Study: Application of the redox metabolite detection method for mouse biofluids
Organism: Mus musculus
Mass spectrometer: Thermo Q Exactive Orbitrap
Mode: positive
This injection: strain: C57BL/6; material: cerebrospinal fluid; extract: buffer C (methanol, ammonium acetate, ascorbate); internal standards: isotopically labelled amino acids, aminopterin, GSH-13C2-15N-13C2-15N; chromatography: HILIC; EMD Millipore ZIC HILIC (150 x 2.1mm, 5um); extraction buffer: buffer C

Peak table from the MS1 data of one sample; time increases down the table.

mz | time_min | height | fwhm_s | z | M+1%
166.107 | 3.61 | 2.9e4 | 24 | - | -
131.085 | 3.61 | 2.9e4 | 60 | - | -
863.786 | 3.61 | 2.9e4 | 71 | - | -
193.122 | 3.61 | 2.9e4 | 60 | - | -
416.214 | 3.61 | 2.6e4 | 42 | - | -
226.097 | 3.61 | 2.6e4 | 21 | - | -
535.265 | 3.61 | 2.5e4 | 9 | - | -
166.086 | 3.61 | 2.1e4 | 12 | - | -
171.185 | 3.63 | 4.6e4 | 66 | - | -
304.205 | 3.66 | 2.1e4 | 11 | - | -
154.061 | 3.68 | 5.5e4 | 21 | - | -
862.783 | 3.68 | 4.8e4 | 139 | - | -
242.284 | 3.68 | 3.0e4 | 178 | - | -
99.055 | 3.68 | 2.7e4 | 14 | - | -
448.350 | 3.68 | 2.7e4 | 21 | - | -
167.081 | 3.68 | 2.5e4 | 17 | - | -
574.493 | 3.68 | 2.3e4 | 18 | - | -
207.074 | 3.71 | 5.7e4 | 14 | - | -
286.103 | 3.71 | 5.3e4 | 12 | - | -
197.154 | 3.71 | 3.3e4 | 56 | - | -
866.811 | 3.71 | 3.0e4 | 50 | - | -
160.181 | 3.71 | 2.7e4 | 18 | - | -
284.206 | 3.71 | 2.6e4 | 17 | - | -
221.138 | 3.71 | 2.2e4 | 15 | - | -
177.112 | 3.71 | 2.0e4 | 20 | - | -
712.643 | 3.73 | 4.1e4 | 163 | - | -
835.755 | 3.73 | 2.3e4 | 20 | - | -
638.570 | 3.73 | 2.2e4 | 14 | - | -
118.065 | 3.73 | 2.1e4 | 12 | - | -
182.165 | 3.73 | 1.8e4 | 18 | - | -
738.659 | 3.76 | 3.3e4 | 41 | - | -
792.705 | 3.76 | 3.1e4 | 80 | - | -
197.128 | 3.76 | 3.1e4 | 17 | - | -
168.065 | 3.76 | 2.9e4 | 18 | - | -
181.122 | 3.76 | 2.1e4 | 15 | - | -
169.086 | 3.79 | 2.2e4 | 38 | - | -
156.102 | 3.81 | 3.2e4 | 29 | - | -
172.097 | 3.81 | 2.7e4 | 54 | - | -
364.136 | 3.84 | 5.3e4 | 137 | - | -
127.087 | 3.84 | 5.1e4 | 24 | - | -
